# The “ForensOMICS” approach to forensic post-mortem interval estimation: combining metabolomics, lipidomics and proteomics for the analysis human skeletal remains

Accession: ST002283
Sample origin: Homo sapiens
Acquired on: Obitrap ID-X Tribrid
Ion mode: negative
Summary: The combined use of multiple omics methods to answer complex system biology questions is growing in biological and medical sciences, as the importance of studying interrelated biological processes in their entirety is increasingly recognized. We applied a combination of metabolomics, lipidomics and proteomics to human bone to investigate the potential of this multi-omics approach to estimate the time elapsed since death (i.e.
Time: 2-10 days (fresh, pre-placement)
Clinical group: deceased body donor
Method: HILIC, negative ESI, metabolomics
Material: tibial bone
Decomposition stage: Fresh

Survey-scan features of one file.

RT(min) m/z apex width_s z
8.61 915.693 1.1e5 18 -
8.61 905.665 6.6e4 24 -
8.61 1102.697 4.2e4 12 -
8.62 440.887 1.2e5 27 -
8.62 841.632 6.4e4 6 -
8.62 873.641 5.0e4 10 -
8.62 1066.742 4.7e4 7 -
8.63 899.706 1.8e5 7 -
8.63 1101.855 3.9e4 12 -
8.64 642.376 1.8e5 114 -
8.64 853.638 1.7e5 7 1
8.64 759.613 1.5e5 7 1
8.64 626.526 1.2e5 4 -
8.64 845.610 8.6e4 8 1
8.64 1040.741 8.4e4 18 -
8.64 570.338 6.0e4 10 -
8.64 1101.695 4.8e4 9 -
8.64 1077.680 4.5e4 20 -
8.64 652.543 4.3e4 3 -
8.64 700.443 4.0e4 18 -
8.65 1019.708 1.0e5 14 -
8.65 797.611 9.1e4 7 1
8.65 1103.711 7.3e4 10 -
8.66 737.591 1.6e5 5 1
8.66 653.546 6.3e4 6 -
8.66 1079.697 6.1e4 19 1
8.66 917.746 4.0e4 5 -
8.67 885.629 1.4e5 5 1
8.68 632.487 5.2e4 4 -
8.69 869.669 9.4e4 11 -
8.69 757.560 4.6e4 7 -
8.69 947.601 4.4e4 3 -
8.69 1053.724 4.1e4 6 -
8.70 1076.765 9.3e4 19 -
8.70 754.548 4.2e4 18 -
8.71 809.613 1.4e5 12 -
8.71 934.700 4.3e4 16 -
8.71 1099.723 4.0e4 21 -
8.72 527.288 4.9e4 24 -
8.73 1002.716 6.6e4 13 -
8.73 814.603 4.2e4 15 1
8.73 901.674 4.0e4 5 -
8.73 787.606 4.0e4 5 -
8.74 792.608 1.7e5 5 1
8.74 1075.762 1.4e5 22 -
8.74 811.591 1.0e5 5 1
8.74 1104.714 4.3e4 12 -
8.75 1057.753 1.1e5 29 -
8.75 861.643 8.2e4 19 -
8.75 1121.699 4.5e4 8 -
8.76 1043.733 2.0e5 8 1
8.76 846.645 1.0e5 6 -
8.76 755.543 4.5e4 8 -
8.76 455.248 4.4e4 42 -
8.77 820.631 6.0e4 21 -
8.77 766.622 4.9e4 11 -
8.77 1105.714 4.6e4 11 -
8.77 1089.716 3.9e4 11 -
8.79 927.709 8.7e4 17 1
8.79 823.590 4.4e4 6 -
8.79 928.670 3.9e4 9 -
8.79 1057.708 1.1e5 22 -
8.79 695.581 9.2e4 4 1
8.79 818.622 6.3e4 4 -
8.79 698.586 6.0e4 5 -
8.79 863.619 4.7e4 4 -
8.80 708.612 2.1e5 6 1
8.81 624.555 1.5e5 5 1
8.81 602.526 1.0e5 5 1
8.81 926.699 9.4e4 11 -
8.81 925.693 9.0e4 11 -
8.81 911.717 7.9e4 5 1
8.81 898.669 4.2e4 6 -
8.82 1034.754 2.2e5 24 -
8.82 872.677 1.1e5 5 1
8.82 384.933 8.7e4 27 -
8.82 1042.719 8.0e4 9 -
8.82 899.681 5.7e4 7 -
8.82 1115.719 5.0e4 9 -
8.82 728.557 3.9e4 5 -
8.83 682.597 2.1e5 5 1
8.83 743.581 1.8e5 5 1
8.83 721.596 1.6e5 5 1
8.83 953.722 1.4e5 11 1
8.83 885.643 8.2e4 5 1
8.83 960.676 4.1e4 10 -
8.84 904.692 1.3e5 16 -
8.84 980.749 1.1e5 18 -
8.84 1058.756 8.2e4 24 -
8.84 810.615 7.4e4 7 -
8.84 801.622 4.1e4 10 -
8.85 1084.709 1.6e5 5 1
8.85 848.666 4.0e4 3 -
8.86 1041.715 9.3e4 14 -
8.86 846.662 8.9e4 3 -
8.86 712.607 5.8e4 6 -
8.86 1077.773 5.4e4 18 -
8.86 1152.695 5.1e4 3 1
8.86 599.527 5.1e4 3 -
8.86 1066.735 4.6e4 14 -
8.87 824.631 2.4e5 8 -
8.87 1035.768 1.6e5 11 1
8.87 362.939 9.3e4 25 -
8.87 813.602 9.2e4 6 -
8.87 959.676 8.5e4 9 -
8.87 845.609 6.3e4 5 -
8.87 576.861 5.3e4 19 -
8.87 368.888 4.3e4 11 -
8.87 751.408 4.0e4 6 -
8.87 775.606 3.9e4 19 -
8.88 840.622 1.3e5 13 -
8.88 845.671 5.0e4 4 -
8.89 406.269 9.8e4 10 -
8.89 508.874 8.1e4 14 -
8.89 514.891 7.9e4 18 -
8.89 452.921 6.1e4 17 -
8.89 791.604 4.8e4 8 -
8.89 446.262 4.6e4 3 -
8.89 1051.715 4.5e4 5 -
8.89 873.653 4.4e4 8 -
8.89 877.552 4.1e4 15 1
8.90 446.904 1.3e5 15 -
8.90 1058.699 1.3e5 4 -
8.90 814.639 6.5e4 5 -
8.90 1052.764 6.1e4 9 -
8.90 424.909 5.3e4 14 -
8.90 757.559 4.7e4 8 -
8.91 368.245 4.0e4 11 -
8.93 614.526 5.3e4 4 -
8.93 880.697 5.1e4 10 -
8.95 903.689 2.0e5 17 -
8.95 930.707 1.8e5 23 -
8.95 1039.703 7.3e4 11 1
8.95 907.683 5.0e4 5 -
8.95 536.197 4.5e4 23 -
8.95 931.614 4.0e4 27 -
8.96 774.485 1.8e5 89 -
8.96 838.610 1.6e5 5 -
8.96 915.630 1.0e5 5 1
8.96 972.659 9.8e4 5 1
8.96 874.662 6.4e4 5 -
8.96 511.174 5.3e4 11 -
8.97 1055.616 1.4e5 5 1
8.97 1059.768 9.2e4 22 -
8.97 1061.632 7.6e4 5 1
8.97 864.817 7.3e4 4 -
8.97 798.613 4.6e4 13 -
8.97 1053.721 4.4e4 20 -
8.98 676.586 2.3e5 5 1
8.98 1060.770 1.0e5 11 -
8.98 935.712 8.8e4 4 -
8.98 858.577 8.0e4 6 -
8.98 1123.604 5.8e4 4 -
8.98 747.611 5.7e4 8 1
8.99 825.635 6.7e4 7 -
8.99 1064.761 5.3e4 23 -
8.99 494.150 4.1e4 7 -
9.00 833.612 1.1e5 5 1
9.00 745.587 6.8e4 8 -
9.00 880.696 6.2e4 4 -
9.00 799.653 5.9e4 6 -
9.00 908.685 5.3e4 19 -
9.00 737.592 5.1e4 4 -
9.00 871.668 5.1e4 11 -
9.00 909.658 3.9e4 9 -
9.01 779.629 9.6e4 5 -
9.01 889.614 7.4e4 5 1
9.02 961.614 2.3e5 6 1
9.02 650.570 1.4e5 6 1
9.03 962.772 2.3e5 6 -
9.03 883.686 1.4e5 8 1
9.03 1166.773 1.0e5 5 1
9.03 1029.600 9.1e4 5 1
9.03 827.616 7.6e4 5 -
9.03 828.619 6.7e4 5 -
9.03 1103.710 6.5e4 18 -
9.03 1097.700 6.1e4 20 1
9.03 769.620 5.8e4 4 -
9.03 840.658 4.7e4 8 -
9.04 967.629 2.2e5 5 1
9.04 863.658 2.0e5 11 -
9.04 870.667 6.6e4 12 -
9.04 1123.911 6.6e4 6 1
9.04 909.700 6.4e4 22 -
9.04 945.640 5.9e4 5 1
9.04 934.700 5.7e4 18 -
9.04 927.612 4.7e4 5 -
9.04 1035.619 4.5e4 5 -
9.05 958.728 1.9e5 24 -
9.05 1051.757 1.0e5 5 -
9.05 914.698 9.5e4 8 -
9.05 921.595 6.4e4 8 1
9.05 1086.745 4.5e4 9 -
9.06 844.647 6.4e4 3 1
9.06 463.326 5.1e4 5 -
9.06 885.641 4.4e4 3 -
9.06 894.672 2.1e5 6 -
9.06 933.694 5.6e4 11 -
9.06 560.347 4.1e4 13 -
9.07 864.661 1.3e5 11 -
